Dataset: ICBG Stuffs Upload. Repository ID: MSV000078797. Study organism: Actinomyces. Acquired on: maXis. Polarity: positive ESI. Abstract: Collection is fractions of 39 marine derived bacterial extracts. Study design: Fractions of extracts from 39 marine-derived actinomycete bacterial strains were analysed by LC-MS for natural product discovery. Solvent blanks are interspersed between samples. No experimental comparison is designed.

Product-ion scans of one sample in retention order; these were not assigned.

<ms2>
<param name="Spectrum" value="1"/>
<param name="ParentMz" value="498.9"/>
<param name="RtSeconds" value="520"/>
<mass>159.0 227.0 162.9 109.9 91.0 90.9 109.1 182.9 230.9 113.6 116.1 330.1 496.8 362.9 396.2 95.3 111.9 140.1</mass>
<intensity>100 55 32 27 24 23 22 21 20 19 19 19 18 18 18 18 18 18</intensity>
</ms2>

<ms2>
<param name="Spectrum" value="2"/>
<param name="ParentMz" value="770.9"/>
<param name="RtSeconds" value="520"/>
<mass>227.0 362.9 159.0 294.9 430.9 363.0 768.6 55.3 684.6 320.2 263.1 251.1 157.6 351.3 441.3 503.5 498.9 274.2</mass>
<intensity>100 36 30 15 14 12 12 11 11 11 10 10 10 10 10 9 9 9</intensity>
</ms2>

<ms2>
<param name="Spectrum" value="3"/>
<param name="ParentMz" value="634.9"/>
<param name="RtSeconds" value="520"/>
<mass>227.0 159.0 47.3 615.7 46.3 329.0 389.3 439.4 209.9 283.3 634.7 235.1 144.7 107.0 160.0 307.2 315.2 228.0</mass>
<intensity>100 47 16 14 13 13 13 12 12 11 11 11 11 10 10 10 10 10</intensity>
</ms2>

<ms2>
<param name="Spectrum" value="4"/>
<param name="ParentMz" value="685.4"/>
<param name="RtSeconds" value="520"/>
<mass>685.4 683.6 226.9 664.8 642.3 625.6 247.2 216.9 596.8 199.0 137.0 343.1 572.8 683.6 685.5 253.9 683.5 685.7</mass>
<intensity>100 69 51 33 31 28 26 26 26 25 24 24 24 24 24 24 24 24</intensity>
</ms2>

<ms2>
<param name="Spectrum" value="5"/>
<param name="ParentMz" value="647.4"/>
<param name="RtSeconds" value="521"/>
<mass>647.4 645.4 645.5 123.0 159.0 277.2 174.9 289.2 535.3 612.4 645.5 318.8 587.8 629.8 107.0 217.1 312.0 376.3</mass>
<intensity>100 48 48 46 45 44 43 42 42 41 41 40 37 37 35 35 35 33</intensity>
</ms2>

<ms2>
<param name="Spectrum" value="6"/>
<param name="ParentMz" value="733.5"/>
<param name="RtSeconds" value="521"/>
<mass>733.5 226.9 396.5 362.9 154.9 243.9 205.1 430.9 573.6 705.9 733.5 129.0 144.0 307.1 701.4 362.9 700.4 252.9</mass>
<intensity>100 62 47 44 43 43 41 40 40 38 38 38 38 38 38 37 37 34</intensity>
</ms2>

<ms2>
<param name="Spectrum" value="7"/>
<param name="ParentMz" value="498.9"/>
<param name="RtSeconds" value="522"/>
<mass>159.0 227.0 162.9 497.4 184.9 341.2 144.9 129.5 201.2 279.1 91.0 93.2 467.8 253.1 413.8 153.1 69.3 366.9</mass>
<intensity>100 54 41 39 30 30 27 27 27 27 26 26 26 23 23 22 21 21</intensity>
</ms2>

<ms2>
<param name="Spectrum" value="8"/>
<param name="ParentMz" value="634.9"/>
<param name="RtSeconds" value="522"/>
<mass>227.0 159.0 94.8 563.4 501.5 164.6 229.5 599.9 631.4 228.0 51.0 228.9 295.2 52.5 133.0 283.3 419.3 572.5</mass>
<intensity>100 100 14 13 13 13 12 11 11 11 11 11 10 10 10 10 10 10</intensity>
</ms2>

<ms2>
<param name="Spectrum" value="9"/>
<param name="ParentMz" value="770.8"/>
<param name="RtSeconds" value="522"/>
<mass>227.0 159.0 362.9 199.0 294.9 492.8 142.0 136.1 176.1 216.9 733.7 275.1 333.2 60.7 227.9 409.3 420.9 770.8</mass>
<intensity>100 72 20 17 14 13 13 11 11 11 11 10 10 10 10 9 9 9</intensity>
</ms2>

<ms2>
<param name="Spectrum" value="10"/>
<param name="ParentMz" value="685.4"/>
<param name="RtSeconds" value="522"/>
<mass>685.4 227.0 159.0 685.5 683.4 683.6 213.4 302.9 527.4 328.9 137.1 599.5 619.6 233.1 661.9 333.2 350.2 465.4</mass>
<intensity>100 39 36 33 29 29 26 25 23 21 20 20 20 20 20 19 19 19</intensity>
</ms2>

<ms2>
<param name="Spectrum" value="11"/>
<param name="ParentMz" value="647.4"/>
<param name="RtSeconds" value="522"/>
<mass>647.4 645.4 537.3 244.9 535.3 388.9 372.2 241.9 211.6 647.8 294.9 322.2 533.0 627.3 644.1 556.8 271.0 536.3</mass>
<intensity>100 33 29 27 27 26 24 20 20 20 19 19 19 18 18 18 18 18</intensity>
</ms2>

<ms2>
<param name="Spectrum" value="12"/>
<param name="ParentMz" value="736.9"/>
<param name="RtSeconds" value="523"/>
<mass>159.0 226.9 430.9 733.6 734.5 399.2 439.3 564.9 625.2 729.0 638.4 243.9 210.2 221.7 334.2 670.6 629.7 52.3</mass>
<intensity>100 72 44 43 33 29 27 27 27 27 26 25 24 24 24 24 24 23</intensity>
</ms2>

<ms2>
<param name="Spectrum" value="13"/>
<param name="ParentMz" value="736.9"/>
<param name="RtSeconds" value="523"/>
<mass>227.0 159.0 733.5 729.4 701.9 376.3 737.0 129.0 208.0 226.6 735.1 48.7 137.6 333.3 641.5 733.5 221.0 409.3</mass>
<intensity>100 90 44 39 32 31 31 28 28 28 28 27 27 27 26 26 26 26</intensity>
</ms2>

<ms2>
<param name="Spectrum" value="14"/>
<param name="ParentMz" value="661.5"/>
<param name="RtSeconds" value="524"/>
<mass>661.5 100.7 658.5 320.9 641.5 225.1 640.1 551.3 71.8 227.0 110.6 162.9 659.1 659.4 334.9 613.4 161.1 235.1</mass>
<intensity>100 53 50 49 48 47 46 45 44 44 43 42 42 42 41 41 40 40</intensity>
</ms2>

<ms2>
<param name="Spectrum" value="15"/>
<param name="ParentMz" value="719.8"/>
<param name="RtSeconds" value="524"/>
<mass>227.0 296.2 686.4 716.5 228.0 244.0 267.0 331.2 436.3 686.9 226.6 527.2 264.1 717.5 189.1 329.2 389.2 716.8</mass>
<intensity>100 27 26 26 25 24 24 24 24 24 23 23 23 22 22 21 21 21</intensity>
</ms2>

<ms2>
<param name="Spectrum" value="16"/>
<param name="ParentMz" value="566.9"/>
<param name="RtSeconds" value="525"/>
<mass>159.0 227.0 228.0 227.0 142.1 332.2 532.4 55.3 76.5 390.9 563.4 256.0 457.0 115.9 195.1 221.1 66.2 103.8</mass>
<intensity>100 38 33 30 19 19 18 18 17 17 17 17 17 16 16 15 15 15</intensity>
</ms2>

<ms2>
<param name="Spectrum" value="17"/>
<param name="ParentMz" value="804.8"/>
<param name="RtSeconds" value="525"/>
<mass>227.0 159.0 772.0 243.9 769.0 772.5 208.7 287.1 449.9 127.5 191.1 453.5 237.8 200.6 430.9 653.4 660.8 686.4</mass>
<intensity>100 69 31 31 30 28 28 27 26 25 25 25 25 24 24 24 24 24</intensity>
</ms2>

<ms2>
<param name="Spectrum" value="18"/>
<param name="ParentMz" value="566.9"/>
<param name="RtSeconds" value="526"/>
<mass>159.0 226.9 563.9 252.8 134.0 95.1 441.3 563.4 545.3 92.8 231.0 277.1 564.3 158.6 107.6 440.3 562.4 161.0</mass>
<intensity>100 56 22 22 21 21 20 20 20 19 18 18 18 17 17 17 17 17</intensity>
</ms2>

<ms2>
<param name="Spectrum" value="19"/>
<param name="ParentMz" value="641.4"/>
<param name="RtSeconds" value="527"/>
<mass>641.4 371.2 641.5 229.1 641.6 331.3 161.1 226.9 283.3 100.5 159.0 91.0 271.1 159.1 283.3 639.6 529.4 175.9</mass>
<intensity>100 27 18 17 16 15 15 15 13 13 13 12 12 12 11 11 11 11</intensity>
</ms2>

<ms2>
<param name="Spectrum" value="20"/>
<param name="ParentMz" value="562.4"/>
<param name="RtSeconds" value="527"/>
<mass>562.4 227.0 159.0 559.4 49.2 451.0 439.3 557.3 204.1 562.4 253.2 473.4 559.5 180.1 357.1 560.5 404.3 559.4</mass>
<intensity>100 89 48 37 32 32 30 29 28 28 27 27 27 26 26 26 26 26</intensity>
</ms2>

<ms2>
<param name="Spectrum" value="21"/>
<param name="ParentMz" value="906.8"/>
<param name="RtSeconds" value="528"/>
<mass>227.0 159.0 430.9 362.9 371.2 294.9 161.5 863.2 904.6 899.0 242.9 282.5 635.5 60.5 409.2 904.8 298.9 905.2</mass>
<intensity>100 33 16 13 11 10 8 8 8 7 7 7 7 7 7 6 6 6</intensity>
</ms2>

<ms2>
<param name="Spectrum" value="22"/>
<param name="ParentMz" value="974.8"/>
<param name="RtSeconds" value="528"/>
<mass>227.0 362.9 294.9 159.0 498.9 430.9 286.0 199.0 524.9 320.6 566.9 167.3 99.4 301.2 391.2 543.8 348.9 438.2</mass>
<intensity>100 45 29 27 20 16 15 15 15 14 14 13 13 13 13 13 12 12</intensity>
</ms2>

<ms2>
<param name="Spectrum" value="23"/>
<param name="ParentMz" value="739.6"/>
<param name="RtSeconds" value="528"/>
<mass>381.3 226.9 739.7 382.3 570.9 371.2 736.9 159.0 739.8 230.9 257.3 446.8 169.1 536.5 737.5 185.9 424.8 639.5</mass>
<intensity>100 75 42 39 35 34 34 32 32 31 31 31 30 30 30 28 28 28</intensity>
</ms2>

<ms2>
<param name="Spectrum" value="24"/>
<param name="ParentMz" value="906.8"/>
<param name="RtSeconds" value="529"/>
<mass>227.0 362.9 430.9 159.0 904.8 295.9 220.3 227.0 127.5 229.0 873.1 232.1 796.8 311.9 130.7 608.8 223.5 255.2</mass>
<intensity>100 54 27 18 14 13 12 12 11 11 11 11 11 10 10 10 10 10</intensity>
</ms2>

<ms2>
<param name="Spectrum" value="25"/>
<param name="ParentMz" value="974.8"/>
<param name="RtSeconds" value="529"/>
<mass>227.0 159.0 430.9 362.9 518.0 542.9 434.9 371.2 307.0 276.6 566.9 161.0 826.0 181.1 292.9 245.1 363.0 431.9</mass>
<intensity>100 73 58 47 21 20 20 19 18 18 18 17 16 16 16 15 15 15</intensity>
</ms2>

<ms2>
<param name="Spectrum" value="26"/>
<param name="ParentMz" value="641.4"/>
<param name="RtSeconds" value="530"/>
<mass>641.4 371.2 641.6 639.5 88.7 378.9 638.7 311.3 489.9 241.0 321.2 641.5 557.8 606.4 159.0 372.2 227.0 515.4</mass>
<intensity>100 23 20 18 15 14 14 14 13 13 13 13 12 12 12 12 12 12</intensity>
</ms2>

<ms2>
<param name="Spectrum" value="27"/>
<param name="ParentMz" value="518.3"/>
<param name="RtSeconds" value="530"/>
<mass>518.3 516.4 515.4 371.2 288.3 111.1 227.0 516.4 305.2 336.9 133.0 381.3 103.5 238.1 516.0 392.1 457.3 352.8</mass>
<intensity>100 47 43 40 35 34 33 33 32 32 32 31 30 27 26 25 25 24</intensity>
</ms2>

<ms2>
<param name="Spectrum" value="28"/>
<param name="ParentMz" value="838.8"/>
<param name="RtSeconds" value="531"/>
<mass>226.9 159.0 294.9 362.9 177.1 463.4 430.9 330.9 115.5 228.0 517.9 208.1 334.9 537.3 737.6 174.1 503.3 46.3</mass>
<intensity>100 28 18 15 9 8 8 7 7 7 7 7 7 7 7 7 7 7</intensity>
</ms2>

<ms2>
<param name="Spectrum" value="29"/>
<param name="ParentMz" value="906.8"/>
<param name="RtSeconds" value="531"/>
<mass>227.0 159.0 362.9 430.9 363.9 301.2 203.0 799.3 264.2 115.8 465.2 547.8 148.0 372.3 181.7 228.0 162.1 362.3</mass>
<intensity>100 58 37 23 15 15 13 12 12 12 12 11 11 11 11 11 11 10</intensity>
</ms2>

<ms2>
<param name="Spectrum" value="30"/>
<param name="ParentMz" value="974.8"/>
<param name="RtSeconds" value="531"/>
<mass>227.0 362.9 430.9 159.0 294.9 498.9 437.2 895.6 566.9 227.9 238.6 474.9 195.1 114.1 220.4 229.0 296.0 301.2</mass>
<intensity>100 48 47 40 34 24 19 18 18 17 16 16 15 15 15 15 15 15</intensity>
</ms2>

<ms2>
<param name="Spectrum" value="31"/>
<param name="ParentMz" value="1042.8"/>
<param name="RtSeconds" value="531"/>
<mass>227.0 430.9 362.9 159.0 566.9 634.9 600.4 723.7 670.7 320.9 557.8 431.9 475.4 498.9 710.2 160.0 933.8 711.7</mass>
<intensity>100 62 56 33 28 24 19 19 17 17 16 16 16 16 16 15 15 15</intensity>
</ms2>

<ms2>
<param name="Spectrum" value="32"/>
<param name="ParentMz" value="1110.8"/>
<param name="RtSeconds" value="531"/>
<mass>227.0 362.9 702.9 430.9 774.3 294.9 498.9 703.3 757.5 770.8 530.9 863.9 154.8 432.9 439.1 706.8 467.2 1057.6</mass>
<intensity>100 41 35 29 23 22 22 22 22 21 20 20 19 19 19 19 18 18</intensity>
</ms2>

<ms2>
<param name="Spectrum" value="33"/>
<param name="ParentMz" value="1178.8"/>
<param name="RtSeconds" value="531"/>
<mass>227.0 498.9 362.9 294.9 159.0 430.9 81.3 306.8 634.9 289.7 697.0 250.7 441.3 454.7 567.9 126.3 211.7 412.7</mass>
<intensity>100 46 44 25 23 22 20 17 17 16 16 15 15 14 14 14 14 14</intensity>
</ms2>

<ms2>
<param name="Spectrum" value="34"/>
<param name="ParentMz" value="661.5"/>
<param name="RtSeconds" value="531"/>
<mass>661.5 298.9 225.1 313.1 46.1 386.9 227.0 161.1 599.0 496.3 448.8 550.3 179.1 382.9 489.3 582.4 185.9 315.2</mass>
<intensity>100 85 69 61 60 60 58 56 53 52 51 48 47 46 46 46 45 45</intensity>
</ms2>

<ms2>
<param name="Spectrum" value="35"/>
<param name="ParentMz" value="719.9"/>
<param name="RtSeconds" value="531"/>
<mass>227.0 159.0 719.5 498.9 718.2 175.9 648.9 703.2 242.9 585.3 631.9 252.9 378.9 424.8 684.5 346.8 198.0 330.9</mass>
<intensity>100 52 30 29 28 28 26 26 24 24 24 23 23 23 23 23 22 22</intensity>
</ms2>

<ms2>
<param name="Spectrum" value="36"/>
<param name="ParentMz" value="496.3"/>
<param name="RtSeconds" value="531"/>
<mass>159.0 227.0 496.3 462.8 226.0 230.9 494.3 155.1 355.2 217.1 375.2 96.4 58.0 348.9 409.2 493.3 87.0 161.3</mass>
<intensity>100 36 23 22 19 19 19 18 18 17 17 16 16 16 16 15 15 15</intensity>
</ms2>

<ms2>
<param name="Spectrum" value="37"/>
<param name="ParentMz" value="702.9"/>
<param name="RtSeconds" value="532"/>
<mass>227.0 159.0 700.0 59.1 517.0 655.4 703.2 700.5 220.7 83.7 155.8 463.0 137.4 158.0 291.2 700.9 160.0 298.9</mass>
<intensity>100 54 16 14 12 12 12 11 11 11 10 10 10 10 10 10 10 10</intensity>
</ms2>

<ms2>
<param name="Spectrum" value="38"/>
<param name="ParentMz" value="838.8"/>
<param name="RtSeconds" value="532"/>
<mass>227.0 362.9 159.0 294.9 228.0 430.9 155.5 199.5 50.0 63.7 566.9 498.9 497.1 836.5 271.0 323.1 151.3 228.0</mass>
<intensity>100 46 29 23 20 19 14 14 11 11 10 10 10 10 10 10 9 9</intensity>
</ms2>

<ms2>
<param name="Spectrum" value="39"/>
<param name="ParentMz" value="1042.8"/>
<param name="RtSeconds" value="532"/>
<mass>227.0 430.9 362.9 566.9 216.9 228.0 190.8 159.0 294.9 354.9 57.3 677.6 344.9 770.9 646.1 160.0 262.9 308.4</mass>
<intensity>100 48 32 31 28 23 23 22 22 22 21 21 21 20 19 19 18 18</intensity>
</ms2>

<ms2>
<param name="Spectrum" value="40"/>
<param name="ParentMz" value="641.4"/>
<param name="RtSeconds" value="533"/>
<mass>641.4 641.6 371.2 639.4 235.1 617.9 91.0 164.0 303.2 255.2 538.8 83.0 336.9 111.1 244.9 604.0 218.9 607.4</mass>
<intensity>100 76 60 50 40 40 37 37 37 37 37 36 36 34 34 32 32 32</intensity>
</ms2>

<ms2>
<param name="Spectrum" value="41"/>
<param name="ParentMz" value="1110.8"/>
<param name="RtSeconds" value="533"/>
<mass>227.0 362.9 430.9 498.9 566.9 354.1 294.9 928.8 295.0 159.0 771.9 369.9 501.0 273.8 143.3 193.1 431.0 462.6</mass>
<intensity>100 69 42 30 29 24 22 22 22 20 18 18 18 17 16 16 16 16</intensity>
</ms2>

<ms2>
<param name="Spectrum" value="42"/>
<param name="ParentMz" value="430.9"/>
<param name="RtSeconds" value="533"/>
<mass>159.0 311.3 431.3 58.2 429.2 91.0 184.9 429.2 94.2 371.3 133.1 305.1 429.3 431.2 375.2 312.3 109.1 369.1</mass>
<intensity>100 64 44 40 39 36 36 31 31 31 29 24 24 22 21 18 11 7</intensity>
</ms2>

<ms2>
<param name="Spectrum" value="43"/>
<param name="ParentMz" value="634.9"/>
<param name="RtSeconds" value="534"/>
<mass>159.0 227.0 635.2 283.3 633.1 228.0 496.6 631.4 367.8 357.2 554.4 218.1 228.4 345.9 620.7 362.9 359.2 403.2</mass>
<intensity>100 79 19 18 17 16 14 14 13 13 13 12 12 12 12 12 12 12</intensity>
</ms2>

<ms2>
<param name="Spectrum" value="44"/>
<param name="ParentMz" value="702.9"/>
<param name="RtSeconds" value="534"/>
<mass>227.0 159.0 362.9 58.2 371.2 686.2 699.8 699.4 321.2 658.8 70.2 208.1 265.2 294.9 498.3 660.4 699.5 700.7</mass>
<intensity>100 77 23 21 21 18 17 17 17 17 16 16 16 16 16 16 15 15</intensity>
</ms2>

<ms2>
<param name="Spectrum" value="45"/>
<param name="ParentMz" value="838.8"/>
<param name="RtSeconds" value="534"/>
<mass>227.0 159.0 430.9 362.9 294.9 162.6 229.0 498.9 216.1 817.2 296.9 226.9 196.1 389.3 647.2 201.0 434.9 175.1</mass>
<intensity>100 30 18 10 10 9 8 8 7 7 7 7 7 7 6 6 6 6</intensity>
</ms2>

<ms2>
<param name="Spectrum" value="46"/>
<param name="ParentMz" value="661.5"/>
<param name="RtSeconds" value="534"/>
<mass>225.1 661.5 184.9 159.0 207.1 549.3 227.0 366.9 116.1 185.9 618.7 91.0 603.4 659.6 163.1 293.2 362.9 377.2</mass>
<intensity>100 54 44 42 37 29 24 24 23 23 23 22 22 22 21 21 21 21</intensity>
</ms2>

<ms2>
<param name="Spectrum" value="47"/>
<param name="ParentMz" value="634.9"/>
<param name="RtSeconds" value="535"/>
<mass>227.0 159.0 635.1 633.2 157.1 160.0 197.2 65.3 634.9 84.0 268.5 352.6 91.0 129.5 298.9 89.6 157.3 249.1</mass>
<intensity>100 36 17 11 11 11 11 10 10 10 10 10 9 9 9 9 9 9</intensity>
</ms2>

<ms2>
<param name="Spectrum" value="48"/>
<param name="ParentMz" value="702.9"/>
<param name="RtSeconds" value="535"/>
<mass>226.9 159.0 227.0 700.4 699.5 362.9 700.5 130.5 228.0 631.5 359.1 162.9 370.9 702.6 216.9 78.1 305.3 362.9</mass>
<intensity>100 41 15 12 11 10 10 9 9 9 9 9 9 9 9 9 8 8</intensity>
</ms2>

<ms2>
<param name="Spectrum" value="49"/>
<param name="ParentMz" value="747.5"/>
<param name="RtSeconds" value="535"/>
<mass>747.5 205.1 227.0 745.8 97.1 745.6 251.1 339.2 716.0 177.1 744.5 463.2 516.5 716.5 281.1 243.9 83.9 223.1</mass>
<intensity>100 78 44 33 32 31 31 27 25 25 25 24 24 23 23 22 21 21</intensity>
</ms2>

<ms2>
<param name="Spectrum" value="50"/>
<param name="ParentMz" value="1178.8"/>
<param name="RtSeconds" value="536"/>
<mass>227.0 362.9 294.9 634.9 430.9 566.9 728.8 228.0 512.3 609.5 210.5 132.4 616.1 431.9 498.9 363.9 499.0 845.1</mass>
<intensity>100 55 43 33 27 26 25 24 22 22 21 20 20 20 19 19 18 18</intensity>
</ms2>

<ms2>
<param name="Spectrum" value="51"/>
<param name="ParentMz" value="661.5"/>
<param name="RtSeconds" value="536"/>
<mass>661.5 184.9 601.4 298.9 225.1 659.5 243.1 539.5 91.0 162.1 226.1 189.1 227.0 76.7 289.2 626.9 252.9 252.9</mass>
<intensity>100 43 41 40 38 38 37 34 32 32 31 28 28 28 27 27 26 26</intensity>
</ms2>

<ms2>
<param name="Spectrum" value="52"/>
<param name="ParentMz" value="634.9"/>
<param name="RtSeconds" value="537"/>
<mass>227.0 159.0 160.0 311.3 610.1 179.1 301.2 534.8 430.9 452.9 454.9 563.4 227.0 67.4 565.1 47.2 378.2 388.9</mass>
<intensity>100 56 28 18 18 17 16 15 15 14 14 14 14 13 13 13 13 13</intensity>
</ms2>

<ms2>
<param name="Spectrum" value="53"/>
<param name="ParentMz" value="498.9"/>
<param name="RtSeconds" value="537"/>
<mass>159.0 226.9 228.0 161.1 145.8 413.3 339.0 161.0 496.4 322.9 179.1 406.9 496.3 91.5 165.0 230.9 402.3 473.3</mass>
<intensity>100 42 34 28 27 25 24 23 23 23 22 22 22 22 21 21 21 21</intensity>
</ms2>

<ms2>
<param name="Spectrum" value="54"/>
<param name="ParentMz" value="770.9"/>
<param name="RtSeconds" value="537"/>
<mass>226.9 159.0 617.5 362.9 196.4 295.0 304.2 54.5 53.6 162.9 768.7 245.1 299.2 435.2 589.3 95.6 108.1 255.1</mass>
<intensity>100 30 12 11 11 11 10 9 9 9 9 8 8 8 8 8 8 8</intensity>
</ms2>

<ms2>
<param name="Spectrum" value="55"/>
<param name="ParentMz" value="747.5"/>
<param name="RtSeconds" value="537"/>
<mass>747.5 159.0 251.1 233.1 251.1 635.4 226.9 744.0 222.1 575.3 189.1 244.0 205.1 301.2 136.1 743.5 266.0 631.9</mass>
<intensity>100 68 51 40 35 34 30 29 28 28 28 28 27 26 26 25 25 25</intensity>
</ms2>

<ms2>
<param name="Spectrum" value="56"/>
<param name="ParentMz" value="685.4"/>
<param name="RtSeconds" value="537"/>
<mass>685.4 227.0 682.3 420.9 173.0 683.6 184.9 293.1 184.9 682.8 683.4 574.8 131.0 223.1 159.0 284.3 298.9 682.6</mass>
<intensity>100 29 23 22 20 20 19 18 18 18 17 16 16 16 16 16 16 16</intensity>
</ms2>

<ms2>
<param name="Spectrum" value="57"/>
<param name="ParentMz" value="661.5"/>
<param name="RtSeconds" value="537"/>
<mass>489.3 661.5 226.9 225.1 226.0 551.3 658.5 345.2 53.5 189.1 490.3 434.9 601.5 345.2 601.4 659.1 383.1 252.9</mass>
<intensity>100 91 77 69 59 58 52 50 50 50 50 47 45 44 43 43 42 41</intensity>
</ms2>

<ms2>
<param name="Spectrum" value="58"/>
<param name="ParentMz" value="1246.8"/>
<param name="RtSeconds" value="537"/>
<mass>227.0 159.0 362.9 184.7 772.9 371.9 634.9 320.4 352.2 98.8 325.1 826.2 779.8 505.8 961.8 142.1 196.8 692.8</mass>
<intensity>100 44 41 38 33 31 31 29 29 28 28 27 25 24 24 24 24 24</intensity>
</ms2>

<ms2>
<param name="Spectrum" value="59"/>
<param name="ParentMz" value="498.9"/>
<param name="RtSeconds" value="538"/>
<mass>159.0 227.0 160.0 184.9 108.0 216.1 497.3 119.8 496.8 309.1 315.2 413.3 136.2 158.9 241.0 162.9 102.9 156.9</mass>
<intensity>100 67 31 27 23 22 22 22 22 20 20 20 19 19 19 19 18 18</intensity>
</ms2>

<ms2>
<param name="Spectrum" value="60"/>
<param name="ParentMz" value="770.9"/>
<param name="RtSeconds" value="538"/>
<mass>227.0 159.0 362.9 294.9 767.6 770.6 291.1 430.9 736.5 559.4 768.7 769.1 738.0 213.0 161.0 261.0 451.9 572.5</mass>
<intensity>100 50 26 10 10 9 9 9 9 8 8 8 8 8 8 8 8 7</intensity>
</ms2>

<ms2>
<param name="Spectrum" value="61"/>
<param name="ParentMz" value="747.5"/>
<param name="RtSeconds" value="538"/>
<mass>747.5 251.1 227.0 362.9 205.1 575.3 223.1 236.0 231.1 160.9 712.4 747.7 122.7 61.0 363.2 745.9 234.1 355.2</mass>
<intensity>100 70 52 50 43 41 33 32 31 29 29 27 27 26 26 26 25 25</intensity>
</ms2>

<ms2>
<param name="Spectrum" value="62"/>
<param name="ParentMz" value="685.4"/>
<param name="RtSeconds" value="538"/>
<mass>685.4 642.9 683.6 685.5 95.2 109.5 121.6 482.3 159.0 473.4 162.9 303.0 681.0 683.8 191.8 329.2 465.3 467.3</mass>
<intensity>100 27 23 23 22 22 22 22 21 21 20 20 20 20 20 20 20 19</intensity>
</ms2>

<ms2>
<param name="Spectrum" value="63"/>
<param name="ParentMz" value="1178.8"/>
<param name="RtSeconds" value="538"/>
<mass>227.0 430.9 363.0 362.9 498.9 566.9 259.2 78.4 363.9 229.0 635.9 497.4 407.2 866.7 974.8 295.0 64.1 115.9</mass>
<intensity>100 34 28 24 24 21 19 18 18 17 17 17 16 16 16 16 16 16</intensity>
</ms2>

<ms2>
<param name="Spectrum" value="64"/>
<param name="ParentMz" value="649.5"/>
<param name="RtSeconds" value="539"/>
<mass>227.0 647.4 649.5 649.4 135.0 628.8 278.9 633.4 630.5 537.3 649.7 174.9 262.2 478.3 598.4 241.0 270.3 91.0</mass>
<intensity>100 52 46 43 34 34 31 29 29 28 28 26 26 26 26 25 25 25</intensity>
</ms2>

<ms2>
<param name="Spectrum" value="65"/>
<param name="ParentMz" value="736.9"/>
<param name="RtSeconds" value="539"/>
<mass>227.0 430.9 734.5 262.9 159.0 152.3 443.2 91.0 374.3 160.0 399.2 713.1 165.1 667.6 193.1 463.2 420.8 736.6</mass>
<intensity>100 49 27 24 22 21 21 20 20 18 18 18 18 18 17 17 17 17</intensity>
</ms2>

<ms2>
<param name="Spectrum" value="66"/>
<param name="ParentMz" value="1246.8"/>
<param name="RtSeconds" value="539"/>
<mass>226.9 430.9 159.0 498.9 362.9 305.2 668.5 95.7 566.9 704.8 1077.1 265.1 173.4 364.9 1245.1 502.4 634.9 1185.4</mass>
<intensity>100 62 58 50 47 30 30 29 28 26 23 23 22 21 21 21 21 21</intensity>
</ms2>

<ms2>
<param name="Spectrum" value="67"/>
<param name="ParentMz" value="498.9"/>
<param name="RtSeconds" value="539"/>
<mass>159.0 162.9 230.9 184.9 497.3 252.9 237.1 92.0 227.0 141.5 160.0 143.0 496.3 180.9 183.0 209.1 481.8 162.0</mass>
<intensity>100 37 29 28 22 22 20 20 20 19 19 18 18 18 18 18 18 17</intensity>
</ms2>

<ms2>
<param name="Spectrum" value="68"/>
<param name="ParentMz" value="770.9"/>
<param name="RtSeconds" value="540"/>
<mass>227.0 159.0 362.9 69.2 430.9 460.2 595.5 317.2 175.1 769.2 216.9 737.5 298.9 50.1 433.0 277.3 50.4 200.4</mass>
<intensity>100 88 13 8 8 7 7 7 7 7 6 6 6 6 6 6 6 6</intensity>
</ms2>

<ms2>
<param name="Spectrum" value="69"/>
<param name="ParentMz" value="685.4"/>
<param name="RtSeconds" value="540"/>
<mass>685.4 159.0 227.0 620.4 102.1 651.6 81.8 165.2 683.7 141.1 281.9 434.9 683.8 114.4 411.3 660.3 402.9 374.8</mass>
<intensity>100 40 38 38 38 38 37 36 36 35 35 35 35 35 34 34 33 33</intensity>
</ms2>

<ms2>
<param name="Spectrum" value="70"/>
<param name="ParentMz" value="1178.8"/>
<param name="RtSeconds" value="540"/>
<mass>362.9 226.9 430.9 498.9 159.0 702.9 833.3 188.2 489.3 566.9 595.3 182.8 718.7 894.6 465.2 803.8 984.9 179.4</mass>
<intensity>100 84 70 60 53 43 40 38 36 35 34 31 31 30 29 29 29 28</intensity>
</ms2>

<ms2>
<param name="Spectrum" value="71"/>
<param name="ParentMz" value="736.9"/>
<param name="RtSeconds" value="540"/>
<mass>226.9 159.0 329.2 430.9 261.9 736.5 240.1 77.6 681.6 704.4 421.9 736.8 123.0 199.0 737.0 259.9 260.9 406.8</mass>
<intensity>100 61 29 27 23 22 22 20 20 20 20 20 19 19 19 18 18 18</intensity>
</ms2>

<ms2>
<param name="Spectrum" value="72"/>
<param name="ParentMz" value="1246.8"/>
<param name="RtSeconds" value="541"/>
<mass>227.0 430.9 566.9 362.9 498.9 702.9 634.9 785.6 55.6 770.8 880.5 172.1 643.2 394.1 227.0 340.6 135.0 643.5</mass>
<intensity>100 65 48 41 36 35 30 30 29 29 29 29 29 28 28 27 25 25</intensity>
</ms2>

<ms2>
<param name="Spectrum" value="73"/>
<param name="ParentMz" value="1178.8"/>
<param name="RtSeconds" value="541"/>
<mass>159.0 227.0 362.9 438.2 430.9 634.9 498.9 132.9 232.1 761.9 335.2 837.5 309.2 247.2 431.2 431.9 815.6 948.3</mass>
<intensity>100 85 44 29 28 26 24 24 23 22 21 20 19 19 19 19 19 19</intensity>
</ms2>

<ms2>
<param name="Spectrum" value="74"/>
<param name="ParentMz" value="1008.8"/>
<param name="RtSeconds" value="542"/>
<mass>226.9 430.9 362.9 159.0 609.5 705.4 315.0 329.2 561.0 329.2 371.0 459.3 149.0 667.1 91.0 347.2 772.8 838.9</mass>
<intensity>100 60 53 37 31 31 31 30 30 30 30 30 28 28 27 27 27 27</intensity>
</ms2>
